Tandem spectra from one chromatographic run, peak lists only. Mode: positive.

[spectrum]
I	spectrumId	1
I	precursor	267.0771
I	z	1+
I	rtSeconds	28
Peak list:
267.0771=999
203.0787=507
144.9471=159
206.9621=153
204.9642=79
188.9365=60
206.9459=47
176.0556=47
178.9659=35
142.9498=16
79.0214=15
120.0806=13
114.1367=12
104.0986=12
120.8407=11

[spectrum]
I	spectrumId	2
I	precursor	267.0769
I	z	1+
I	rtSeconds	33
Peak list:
267.0769=999
203.0787=517
206.9621=189
144.9471=186
188.9370=99
206.9459=54
204.9643=54
178.9655=45
79.0212=32
176.0552=27
176.9695=25
199.1878=20
116.9660=19
87.9299=15

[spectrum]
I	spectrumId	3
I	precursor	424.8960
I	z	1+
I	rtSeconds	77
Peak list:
90.9765=999
220.9343=915
288.9215=607
347.0752=36
357.1449=29

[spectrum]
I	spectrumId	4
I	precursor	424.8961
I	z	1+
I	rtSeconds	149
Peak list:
90.9765=999
220.9343=960
288.9217=550
357.1461=66

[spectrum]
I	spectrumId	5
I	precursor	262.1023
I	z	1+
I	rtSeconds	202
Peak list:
262.1021=999
90.9765=157
162.0499=119
172.0338=46
220.9348=13
190.0436=5
112.9846=5

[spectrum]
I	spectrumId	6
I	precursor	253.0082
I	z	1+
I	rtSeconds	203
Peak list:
253.0078=999
183.0023=411
139.0125=48
197.1956=40
151.0456=36

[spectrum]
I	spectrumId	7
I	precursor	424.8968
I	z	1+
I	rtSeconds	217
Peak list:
90.9765=999
220.9343=772
288.9212=438
357.1458=77
377.8395=26
274.3295=22
360.3517=21
198.9723=20
86.9876=20

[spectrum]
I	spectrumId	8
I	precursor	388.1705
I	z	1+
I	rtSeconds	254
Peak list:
147.0026=999
264.1563=693
103.0128=522
188.0655=475
228.0971=204
388.1714=159
286.1384=68
118.0238=66
172.0700=52
166.0841=42
132.0392=40
216.0608=38
214.9104=28
206.0755=27
314.1337=27
385.2843=27
198.8173=26
92.1129=22

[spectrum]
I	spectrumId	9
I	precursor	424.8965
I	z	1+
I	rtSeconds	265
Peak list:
90.9765=999
220.9343=804
288.9215=529
357.1477=57

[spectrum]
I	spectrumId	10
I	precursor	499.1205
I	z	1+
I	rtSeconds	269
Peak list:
499.1201=999
226.9511=534
90.9765=502
158.9638=442
337.0680=305
322.0436=51
484.0948=21
302.2219=17
253.9593=17
152.0311=16

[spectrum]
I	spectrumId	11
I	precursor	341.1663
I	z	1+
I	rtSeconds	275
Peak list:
296.1388=999
324.1337=611
291.1011=179
137.0595=178
270.0884=116
271.0961=107
187.0750=99
323.1273=90
341.1656=77
240.1126=61
268.1077=54
263.1061=48
175.0750=47
283.0965=35
239.0697=35
282.1231=30
189.0904=29
279.1010=29
217.0853=26
311.1255=25
255.0655=24
276.0781=23
150.0909=21
248.0830=21
211.0748=19
259.0755=19
308.1037=18
231.0794=16

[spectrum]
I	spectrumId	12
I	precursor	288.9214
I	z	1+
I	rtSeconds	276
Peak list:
90.9765=999
220.9343=311
153.0179=210

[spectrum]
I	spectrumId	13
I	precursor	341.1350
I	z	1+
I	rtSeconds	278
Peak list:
137.0596=999
291.1016=873
270.0880=628
296.1382=586
271.0961=542
187.0750=516
323.1277=487
324.1331=389
263.1048=276
239.0700=271
175.0754=248
189.0912=227
217.0852=218
341.1376=156
283.0963=139
311.1288=132
231.0803=126
211.0764=118
279.1011=115
308.1038=110
296.1069=100
248.0819=98
177.0543=97
179.0696=76
276.0790=74
133.0285=72
203.0847=68
158.2054=65

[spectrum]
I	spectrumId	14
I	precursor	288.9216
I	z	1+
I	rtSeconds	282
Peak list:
90.9765=999
220.9343=352
153.0180=109
271.1687=26
201.1636=23
253.1570=12
211.1472=11

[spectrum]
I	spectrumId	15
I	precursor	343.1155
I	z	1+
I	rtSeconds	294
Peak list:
343.1149=999
325.1064=242
289.0851=202
307.0963=184
261.0909=84
279.1021=60
297.1117=40
271.0756=38
255.0652=29
325.0695=24
209.0589=23
237.0536=21
227.0706=18
225.0549=17
257.7758=14
240.2308=14
233.0944=14
221.1772=13
94.9817=11

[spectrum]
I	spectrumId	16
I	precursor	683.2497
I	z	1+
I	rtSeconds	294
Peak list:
311.1224=999
637.2437=677
457.1793=250
104.9919=242
295.1283=232
474.1850=169
312.1309=150
615.2610=74
475.1936=67
337.1368=64
165.0131=61
325.1395=51
135.0025=50
470.1867=40
487.1844=37
645.9622=36
430.0032=33
243.8825=32
397.1573=31
268.0554=31
95.8945=30
142.0354=29

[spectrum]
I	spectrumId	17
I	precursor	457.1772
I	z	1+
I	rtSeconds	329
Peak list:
457.1788=999
220.0704=141
397.1583=104
365.1334=62
205.0457=61
177.0511=60
219.0620=56
379.1734=38
374.9478=31
230.1663=25

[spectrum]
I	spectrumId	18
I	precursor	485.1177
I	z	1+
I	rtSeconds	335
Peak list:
458.0942=999
331.1302=610
409.1025=286
381.1069=274
397.1024=208
163.0122=192
485.1206=141
353.1122=135
207.0021=81
441.1265=74
90.9766=68
398.1095=52
426.1011=35
390.3838=35
426.7715=34
438.0833=33
77.9693=32
132.1554=31
309.0889=30
434.9917=29

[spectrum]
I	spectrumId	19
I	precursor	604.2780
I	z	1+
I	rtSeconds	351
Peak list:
604.2788=999
234.0709=697
433.1914=308
343.1237=170
172.0339=105
244.0917=96
262.1024=92
415.1811=43
365.2030=42
162.0494=41
216.0600=21
359.1186=16
431.1968=15
212.0891=13
89.0593=13
133.0855=13
584.2745=12
358.0044=11
318.6987=10
89.8893=8

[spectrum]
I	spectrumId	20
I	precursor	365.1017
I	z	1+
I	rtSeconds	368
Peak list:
365.0997=999
350.0756=358
335.0519=247
90.9766=35
187.0394=21
188.0431=16
349.0711=15
307.0587=13
337.3868=13
272.0145=12
156.8063=11
171.9719=10

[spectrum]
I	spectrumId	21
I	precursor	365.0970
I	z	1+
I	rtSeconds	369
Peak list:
365.1017=999
350.0753=443
335.0523=257
90.9765=57
142.0114=20
166.7997=20
206.8976=18

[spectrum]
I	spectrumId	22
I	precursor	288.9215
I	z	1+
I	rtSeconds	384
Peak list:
90.9765=999
220.9342=325
259.0595=15
288.9218=13

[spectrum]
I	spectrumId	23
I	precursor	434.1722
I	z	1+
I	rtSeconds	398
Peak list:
231.0285=999
83.0491=200
299.0914=168
328.1599=142
233.0442=117
167.1064=93
399.1425=77
269.0805=62
203.0336=36
317.1018=29
327.1570=28
402.1964=24
229.0489=20
257.0801=20
371.1471=19
175.0384=16
201.0181=14
216.0427=12
214.0966=12
418.9184=11
215.0335=11
85.0648=11
185.1174=11
217.0512=10

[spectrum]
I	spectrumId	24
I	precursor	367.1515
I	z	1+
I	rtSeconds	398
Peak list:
367.1513=999
186.0649=376
267.0621=49
201.0525=31
307.6750=23
98.0600=20
125.0622=17

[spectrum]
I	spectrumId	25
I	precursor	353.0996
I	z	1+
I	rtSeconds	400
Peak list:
353.0995=999
90.9764=219
241.0843=167
297.0750=148
80.9479=144
269.0810=138
338.0730=106
179.9957=86
335.0880=86
282.3365=81
75.0914=69
335.7172=68
216.9238=66
179.7883=65
343.0732=61

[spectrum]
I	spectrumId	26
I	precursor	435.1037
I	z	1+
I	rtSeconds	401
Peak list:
267.0622=999
435.1033=449
187.0363=294
367.1153=232
90.9766=219
165.0541=211
407.1084=172
205.0468=120
271.0568=78
366.0702=74
231.0274=72
232.0317=69
243.0642=55
367.2412=43
284.9821=37

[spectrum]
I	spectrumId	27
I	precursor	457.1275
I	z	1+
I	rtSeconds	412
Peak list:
457.1251=999
389.0959=495
359.0497=379
374.0741=131
320.0656=107
335.0898=68
311.0542=49
422.6638=42
292.0121=38
435.4303=37
127.0926=34

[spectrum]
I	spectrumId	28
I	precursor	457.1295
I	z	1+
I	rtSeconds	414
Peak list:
457.1255=999
389.0970=478
359.0499=386
320.0648=163
374.0724=147
335.0891=68
375.0766=46
371.1715=44
121.9788=41

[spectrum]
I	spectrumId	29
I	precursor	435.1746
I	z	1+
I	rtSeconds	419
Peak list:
375.1537=999
345.1433=825
435.1747=101
104.9920=71
367.8812=39
110.0836=34
335.8361=32
323.1596=32
131.0330=30

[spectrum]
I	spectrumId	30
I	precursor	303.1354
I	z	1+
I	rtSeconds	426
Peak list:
121.0646=999
303.1348=459
157.0622=203
90.9764=123
160.0758=59
235.0499=40
139.0383=35
220.9351=32
285.3003=27
88.0757=24
234.0471=22
275.1544=19
230.0878=18
212.2206=17
144.0805=17
130.0656=16
166.9159=16
182.8379=16

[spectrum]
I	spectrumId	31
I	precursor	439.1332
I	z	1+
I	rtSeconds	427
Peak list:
339.0835=999
254.0184=321
439.1335=205
238.9947=146
255.0261=103
371.1619=92
311.0542=64
357.1475=24
293.0436=21
365.0995=16
231.0651=11

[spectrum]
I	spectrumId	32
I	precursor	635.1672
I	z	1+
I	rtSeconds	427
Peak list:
329.0781=999
226.9513=193
158.9639=118
90.9766=97
362.9272=29
370.1035=15

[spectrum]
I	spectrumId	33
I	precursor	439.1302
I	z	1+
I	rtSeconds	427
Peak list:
339.0836=999
254.0183=282
238.9948=154
311.0542=143
439.1288=106
255.0259=86
371.1622=85
365.1029=52
293.0440=44
357.1469=29
347.0891=27
195.0282=23
231.0657=18
272.0280=15
367.1170=12
353.0978=11
213.0548=11

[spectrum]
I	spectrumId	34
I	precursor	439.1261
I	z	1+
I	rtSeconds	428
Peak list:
339.0836=999
254.0182=335
311.0547=202
371.1630=182
238.9947=161
255.0263=87
365.1017=85
293.0446=70
357.1492=41
347.0934=39
195.0296=29
231.0654=26
249.0768=25
213.0547=24
311.0876=19
367.1185=17
383.1158=16
380.1117=15
239.0163=14
319.2314=14
133.1012=13
76.0540=10

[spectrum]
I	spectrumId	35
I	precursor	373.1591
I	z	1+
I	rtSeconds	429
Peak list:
373.1595=999
329.1700=579
301.1745=248
90.9765=78
254.2484=69
311.1595=36
201.0666=33

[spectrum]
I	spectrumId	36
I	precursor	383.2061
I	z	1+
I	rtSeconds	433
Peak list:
383.2010=999
293.2083=291
365.1932=111
321.2035=91
342.2140=87
337.1967=83
351.1771=82
315.0631=78
183.0268=60
315.1906=27
203.0668=23
129.9666=16
218.1841=15
295.2961=14
101.1251=14

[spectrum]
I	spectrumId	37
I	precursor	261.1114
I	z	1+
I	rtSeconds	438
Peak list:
201.0908=999
231.1014=814
261.1076=500
229.0852=442
173.0960=436
217.0859=354
199.0749=191
187.0752=176
203.0699=163
158.0726=158
179.0698=142
145.1009=129
171.0799=101
145.0645=100
169.0645=88
141.0697=86
159.0801=82
143.0853=81
186.0675=81
215.0709=80
202.0630=77
214.0628=73
216.0782=72
191.0699=62
213.0902=62
219.0654=60
173.0596=58
165.0541=58

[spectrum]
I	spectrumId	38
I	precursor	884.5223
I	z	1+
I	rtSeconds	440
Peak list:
360.1912=999
445.2440=712
275.1385=419
544.3132=226
332.1958=108
601.3337=66
799.4716=64
714.4155=54
91.8701=22
329.7346=19
87.1078=14
106.0734=14

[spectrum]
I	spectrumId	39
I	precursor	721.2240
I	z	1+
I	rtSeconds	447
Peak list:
409.1253=999
83.0492=670
227.0699=179
349.1044=157
327.1223=108
251.0676=44
281.1180=40
245.0815=36
309.1139=17
175.0388=12
229.0846=10

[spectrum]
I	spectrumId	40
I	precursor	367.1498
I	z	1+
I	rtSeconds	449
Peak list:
367.1484=999
279.0960=148
195.0392=133
349.1379=87
253.1164=77
323.1578=55
305.1463=32
317.1112=31
153.1340=26
168.1630=24
274.0834=24
297.1063=23
295.0894=22
251.1008=21
129.9979=20
82.0232=17

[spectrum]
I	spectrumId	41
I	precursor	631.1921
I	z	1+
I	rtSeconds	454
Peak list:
337.0675=999
317.1145=832
357.1099=103
359.0497=71
215.1979=48
131.9282=45
107.8935=42
82.0874=38

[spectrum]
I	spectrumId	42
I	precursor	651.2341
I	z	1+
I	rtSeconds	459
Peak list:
357.1092=999
547.2993=251
241.0444=118
240.0373=47
197.0542=29
327.0636=16
211.0351=12
398.1345=11
342.0863=10

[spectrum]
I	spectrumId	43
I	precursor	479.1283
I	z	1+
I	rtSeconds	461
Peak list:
411.1408=999
245.0805=441
227.0700=218
351.1199=157
251.0675=91
329.1382=82
175.0388=17
429.1529=12

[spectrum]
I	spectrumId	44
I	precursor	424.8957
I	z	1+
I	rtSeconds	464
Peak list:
90.9766=999
220.9345=757
288.9215=505
357.1478=146
357.1087=85
343.1309=43
153.0176=35
201.8691=22
299.3679=21

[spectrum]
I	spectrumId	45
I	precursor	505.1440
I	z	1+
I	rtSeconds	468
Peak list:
437.1563=999
163.0387=571
377.1356=547
269.0804=426
299.0910=415
255.1012=130
287.0912=109
355.1544=65
305.1171=60
181.0490=56
219.1005=43
337.1430=29
241.0831=26
311.1640=20
271.0969=19
158.0339=19
232.9086=19
325.1421=15
164.9204=12
300.8971=12
418.1666=11

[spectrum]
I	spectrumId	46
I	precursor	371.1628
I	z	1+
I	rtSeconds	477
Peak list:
371.1634=999
267.1630=340
285.1731=58
269.1793=46
325.2058=46
98.9750=25
116.9858=24
343.2188=20
307.1944=19
134.9971=17
282.2789=16
308.1895=16
268.2662=15
115.0070=15
133.0172=12
114.8815=11
80.9599=11

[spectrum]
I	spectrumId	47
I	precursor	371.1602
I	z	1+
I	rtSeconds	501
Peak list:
371.1617=999
165.0545=563
229.0863=283
329.1725=33
257.2158=30
223.8444=30
140.0009=27
95.8569=26

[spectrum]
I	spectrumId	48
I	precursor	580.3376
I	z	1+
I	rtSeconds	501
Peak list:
580.3350=999
301.1415=179
302.1459=165
273.2579=29
207.0361=29

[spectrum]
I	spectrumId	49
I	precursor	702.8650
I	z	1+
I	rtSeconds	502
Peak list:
226.9514=999
158.9641=503
90.9765=350
362.9265=203
294.9388=77
430.9127=54
212.2413=24
476.8770=23
143.1223=22

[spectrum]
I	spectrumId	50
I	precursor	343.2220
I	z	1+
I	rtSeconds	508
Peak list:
343.2218=999
302.1442=886
301.1411=142
297.0646=132
253.0748=90
279.0529=55
271.0858=53
240.2315=36
325.2112=36
320.0791=17
149.0486=14
332.0740=12

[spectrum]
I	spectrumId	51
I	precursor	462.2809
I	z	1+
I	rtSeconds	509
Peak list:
338.1858=999
406.2483=933
266.1900=376
198.1275=372
270.1235=351
417.2264=253
210.1274=191
334.2523=185
211.1352=176
278.1902=143
279.1977=143
316.1304=112
264.1739=103
282.1229=96
326.1866=66
350.1862=65
130.0648=61
236.1426=44
212.1436=41
224.1429=37
394.2499=35
196.1107=34
223.1359=33
347.1484=32
402.2033=30
258.1236=29
171.0918=28
222.1278=24

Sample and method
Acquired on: Q Exactive
Sample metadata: treatment: post-column sodium acetate; material: NIH natural product standard mixture
Title: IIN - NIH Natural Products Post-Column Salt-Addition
